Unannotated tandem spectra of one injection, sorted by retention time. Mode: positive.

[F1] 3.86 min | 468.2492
|m/z|Intensity|
|-----|-----|
|344.172|100|
|345.176|24|
|343.164|21|
|285.158|16|
|156.075|11|
|468.247|9|
|110.068|6|
|346.177|4|
|271.142|4|
|180.098|4|

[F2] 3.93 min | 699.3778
|m/z|Intensity|
|-----|-----|
|699.377|100|
|133.084|11|
|696.367|10|
|696.870|6|
|89.058|6|
|697.377|4|
|177.111|4|
|697.876|2|
|481.264|2|
|437.241|2|
|393.211|2|
|349.183|2|
|155.068|2|
|229.154|2|

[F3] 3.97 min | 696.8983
|m/z|Intensity|
|-----|-----|
|133.084|100|
|89.058|45|
|177.111|40|
|481.261|21|
|393.209|19|
|437.232|18|
|87.041|18|
|569.314|18|
|305.160|14|
|525.286|14|
|137.059|13|
|349.180|13|
|261.129|12|
|221.136|12|

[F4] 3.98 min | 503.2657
|m/z|Intensity|
|-----|-----|
|503.264|100|
|343.161|39|
|305.156|36|
|481.263|33|
|180.100|33|
|361.137|31|
|437.232|30|
|501.258|30|
|393.210|28|
|124.077|24|
|209.102|23|
|379.147|23|
|302.153|22|
|177.110|21|

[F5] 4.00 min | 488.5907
|m/z|Intensity|
|-----|-----|
|488.589|100|
|481.258|47|
|89.058|42|
|345.141|34|
|120.077|33|
|437.229|30|
|261.129|27|
|486.585|19|
|133.087|18|
|346.143|18|
|482.261|17|
|166.086|17|
|301.156|17|
|86.094|17|

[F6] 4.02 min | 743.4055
|m/z|Intensity|
|-----|-----|
|743.404|100|
|740.394|9|
|740.898|5|
|133.084|4|
|89.058|3|
|741.397|3|
|525.285|3|
|481.259|3|
|393.208|2|
|177.110|2|
|437.236|2|
|349.181|2|
|569.308|1|
|305.155|1|

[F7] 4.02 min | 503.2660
|m/z|Intensity|
|-----|-----|
|503.263|100|
|501.258|24|
|180.100|24|
|89.058|18|
|261.128|16|
|349.180|14|
|481.262|14|
|437.237|13|
|133.084|12|
|501.590|11|
|155.067|11|
|305.149|11|
|124.077|10|
|202.059|10|

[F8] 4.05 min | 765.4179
|m/z|Intensity|
|-----|-----|
|765.419|100|
|762.911|7|
|133.086|6|
|89.058|6|
|762.409|5|
|763.407|4|
|569.315|3|
|481.264|3|
|393.212|3|
|177.110|3|
|539.283|2|
|131.069|2|
|525.289|2|
|437.238|2|

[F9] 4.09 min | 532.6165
|m/z|Intensity|
|-----|-----|
|532.614|100|
|437.238|32|
|530.945|23|
|525.291|21|
|530.610|19|
|481.262|18|
|180.100|17|
|166.084|17|
|159.091|15|
|349.175|14|
|120.080|13|
|393.206|13|
|301.156|13|
|133.085|12|

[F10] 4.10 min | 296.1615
|m/z|Intensity|
|-----|-----|
|124.074|100|
|285.158|74|
|125.081|59|
|211.121|49|
|164.069|41|
|110.059|31|
|136.075|27|
|271.143|26|
|270.135|26|
|225.137|24|
|283.141|23|
|180.099|18|
|284.152|13|
|265.132|13|

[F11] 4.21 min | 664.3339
|m/z|Intensity|
|-----|-----|
|664.335|100|
|416.181|40|
|417.187|30|
|373.197|17|
|372.193|17|
|273.161|14|
|343.163|12|
|540.257|12|
|418.190|11|
|371.187|9|
|622.031|8|
|621.348|6|
|423.244|6|
|495.261|6|

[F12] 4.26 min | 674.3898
|m/z|Intensity|
|-----|-----|
|384.226|100|
|260.151|76|
|343.165|72|
|385.233|29|
|344.165|27|
|386.244|26|
|466.235|22|
|591.317|19|
|261.154|17|
|593.335|12|
|468.250|11|
|124.075|11|
|259.145|10|
|445.159|8|

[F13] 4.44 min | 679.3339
|m/z|Intensity|
|-----|-----|
|192.100|100|
|301.155|67|
|343.164|37|
|264.088|26|
|492.245|25|
|389.168|24|
|204.100|22|
|317.185|21|
|193.106|16|
|266.103|16|
|166.083|12|
|220.100|11|
|554.250|11|
|493.251|11|

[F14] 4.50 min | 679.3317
|m/z|Intensity|
|-----|-----|
|192.100|100|
|301.155|35|
|343.164|35|
|264.082|28|
|317.182|24|
|389.169|23|
|266.101|21|
|220.094|12|
|166.082|12|
|327.169|11|
|303.160|10|
|193.103|10|
|180.103|9|
|591.320|9|

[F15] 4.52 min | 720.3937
|m/z|Intensity|
|-----|-----|
|720.398|100|
|343.165|40|
|591.317|17|
|472.250|16|
|273.159|14|
|344.165|12|
|473.250|10|
|467.234|10|
|303.168|10|
|466.233|9|
|592.318|8|
|596.321|8|
|429.258|7|
|307.130|7|

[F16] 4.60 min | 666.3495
|m/z|Intensity|
|-----|-----|
|207.110|100|
|303.169|17|
|180.099|16|
|208.113|13|
|455.176|12|
|468.252|9|
|343.161|7|
|332.197|6|
|622.030|5|
|344.171|4|
|166.084|4|
|195.111|4|
|663.295|4|
|627.247|4|

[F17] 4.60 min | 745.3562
|m/z|Intensity|
|-----|-----|
|620.272|100|
|621.275|61|
|745.357|41|
|497.203|40|
|495.189|35|
|496.192|19|
|622.284|16|
|498.204|15|
|451.198|9|
|576.279|7|
|602.268|5|
|332.124|4|
|453.210|4|
|623.288|4|

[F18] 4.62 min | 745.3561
|m/z|Intensity|
|-----|-----|
|620.272|100|
|495.190|56|
|497.203|52|
|621.277|50|
|745.358|38|
|496.190|29|
|498.206|21|
|451.201|15|
|622.283|14|
|576.286|10|
|602.260|8|
|499.211|6|
|332.124|6|
|477.176|4|

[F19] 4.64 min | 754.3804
|m/z|Intensity|
|-----|-----|
|754.382|100|
|343.163|66|
|268.133|30|
|506.233|18|
|462.237|15|
|273.155|15|
|507.231|14|
|301.153|11|
|591.322|11|
|463.240|9|
|592.319|9|
|486.198|9|
|344.168|8|
|280.138|8|

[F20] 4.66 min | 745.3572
|m/z|Intensity|
|-----|-----|
|622.286|100|
|497.206|43|
|623.287|40|
|620.276|33|
|498.207|30|
|495.186|23|
|621.273|16|
|604.279|13|
|745.355|12|
|624.300|10|
|499.210|10|
|208.091|9|
|332.124|9|
|479.193|8|

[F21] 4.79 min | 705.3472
|m/z|Intensity|
|-----|-----|
|343.164|100|
|578.251|63|
|344.168|54|
|591.315|51|
|593.327|32|
|290.101|31|
|703.332|31|
|592.317|30|
|454.175|24|
|455.182|21|
|579.255|21|
|292.116|20|
|415.184|19|
|453.169|17|

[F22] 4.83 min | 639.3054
|m/z|Intensity|
|-----|-----|
|301.153|100|
|429.165|62|
|431.183|32|
|222.109|28|
|220.095|28|
|302.157|19|
|516.237|18|
|204.098|17|
|430.175|13|
|371.160|13|
|289.148|13|
|142.937|12|
|639.308|12|
|345.178|12|

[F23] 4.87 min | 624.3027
|m/z|Intensity|
|-----|-----|
|622.029|100|
|540.006|11|
|477.988|4|

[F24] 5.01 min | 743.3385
|m/z|Intensity|
|-----|-----|
|618.255|100|
|619.263|54|
|743.345|50|
|574.267|43|
|620.260|28|
|575.275|14|
|332.122|14|
|600.241|13|
|601.247|12|
|560.243|9|
|576.279|8|
|287.137|7|
|453.183|7|
|288.139|7|

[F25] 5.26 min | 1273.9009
|m/z|Intensity|
|-----|-----|
|217.116|100|
|1273.906|45|
|380.178|26|
|120.078|23|
|218.118|16|
|72.079|14|
|1240.553|12|
|70.063|12|
|1240.225|11|
|332.199|11|
|1264.584|11|
|1239.893|10|
|381.185|8|
|1240.909|7|

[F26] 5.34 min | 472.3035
|m/z|Intensity|
|-----|-----|
|472.304|100|
|435.249|16|
|449.257|11|
|159.113|9|
|397.277|8|
|431.237|8|
|429.231|7|
|454.291|6|
|201.126|5|

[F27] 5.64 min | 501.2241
|m/z|Intensity|
|-----|-----|
|142.937|100|
|427.215|18|
|445.227|11|
|250.249|5|
|144.932|4|
|499.333|4|

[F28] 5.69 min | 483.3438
|m/z|Intensity|
|-----|-----|
|483.345|100|
|481.326|43|
|435.248|14|
|467.206|6|
|162.110|3|
|445.197|3|

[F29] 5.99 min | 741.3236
|m/z|Intensity|
|-----|-----|
|741.326|100|
|409.185|32|
|435.167|28|
|453.178|22|
|723.317|12|
|455.186|12|
|410.190|10|
|436.168|7|
|454.182|6|
|724.311|6|
|681.301|5|
|608.270|4|
|587.296|4|
|549.269|4|

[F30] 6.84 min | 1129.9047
|m/z|Intensity|
|-----|-----|
|359.293|100|
|360.297|26|
|341.283|14|
|323.272|5|
|342.286|4|
|195.136|3|
|361.300|3|

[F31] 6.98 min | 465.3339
|m/z|Intensity|
|-----|-----|
|465.334|100|
|463.302|14|
|147.119|1|
|345.236|1|
|420.259|1|

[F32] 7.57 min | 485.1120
|m/z|Intensity|
|-----|-----|
|485.113|100|
|375.171|35|
|263.048|22|
|319.111|19|
|137.130|10|
|431.235|6|
|376.173|5|

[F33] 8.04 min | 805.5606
|m/z|Intensity|
|-----|-----|
|805.561|100|
|413.271|7|
|622.596|4|

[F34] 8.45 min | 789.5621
|m/z|Intensity|
|-----|-----|
|789.568|100|
|787.547|18|
|397.270|12|
|415.275|3|
|184.069|3|
|787.009|3|
|771.562|3|

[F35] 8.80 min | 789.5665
|m/z|Intensity|
|-----|-----|
|789.565|100|
|415.284|7|
|606.620|5|
|787.546|3|
|397.277|2|
|340.354|2|

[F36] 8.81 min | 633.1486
|m/z|Intensity|
|-----|-----|
|633.150|100|
|357.064|7|
|223.065|4|
|361.034|3|
|355.071|3|
|356.065|3|
|225.060|3|
|301.061|3|
|299.058|2|
|329.239|2|
|268.992|2|
|302.059|2|
|358.069|2|
|285.006|2|

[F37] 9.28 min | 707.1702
|m/z|Intensity|
|-----|-----|
|707.169|100|
|357.066|4|
|355.067|2|
|346.787|2|

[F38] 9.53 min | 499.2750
|m/z|Intensity|
|-----|-----|
|499.275|100|
|184.888|16|
|332.100|7|
|497.290|7|
|80.947|6|
|284.811|5|

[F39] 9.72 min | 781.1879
|m/z|Intensity|
|-----|-----|
|781.187|100|
|355.070|5|
|223.064|2|
|357.063|2|
|283.047|2|
|286.011|2|
|184.886|2|
|342.771|2|
|80.948|2|
|284.813|2|
|342.026|2|

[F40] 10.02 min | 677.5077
|m/z|Intensity|
|-----|-----|
|677.508|100|
|435.285|15|
|590.476|10|
|80.947|6|
|436.284|5|
|591.477|4|
|284.815|4|
|342.773|4|
|344.769|3|
|184.886|3|
|218.920|3|
|242.848|3|
|348.250|3|
|216.920|3|

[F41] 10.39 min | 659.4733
|m/z|Intensity|
|-----|-----|
|601.517|100|
|602.521|41|
|80.946|12|
|82.945|5|
|603.520|5|
|319.265|5|
|226.948|4|
|90.975|4|
|247.232|4|

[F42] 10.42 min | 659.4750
|m/z|Intensity|
|-----|-----|
|601.516|100|
|602.519|43|
|80.946|12|
|603.523|9|
|319.256|7|
|90.974|6|
|216.922|4|
|551.323|4|
|284.815|4|
|226.946|4|

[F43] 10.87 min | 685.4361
|m/z|Intensity|
|-----|-----|
|685.436|100|

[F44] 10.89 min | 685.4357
|m/z|Intensity|
|-----|-----|
|685.436|100|
|685.284|1|

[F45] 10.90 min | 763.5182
|m/z|Intensity|
|-----|-----|
|101.069|100|
|216.920|16|
|226.952|13|
|102.091|5|
|158.962|5|
|128.954|5|
|218.917|5|

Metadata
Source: Homo sapiens
Instrument: maXis
Study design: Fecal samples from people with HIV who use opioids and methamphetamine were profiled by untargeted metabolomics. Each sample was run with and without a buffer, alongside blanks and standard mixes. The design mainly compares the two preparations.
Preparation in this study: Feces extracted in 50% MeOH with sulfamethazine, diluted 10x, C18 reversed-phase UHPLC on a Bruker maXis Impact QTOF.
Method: C18 RP-UHPLC, Bruker maXis Impact
Clinical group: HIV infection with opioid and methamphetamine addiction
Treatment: no buffer
Material: feces
Extract: 50% methanol
Title: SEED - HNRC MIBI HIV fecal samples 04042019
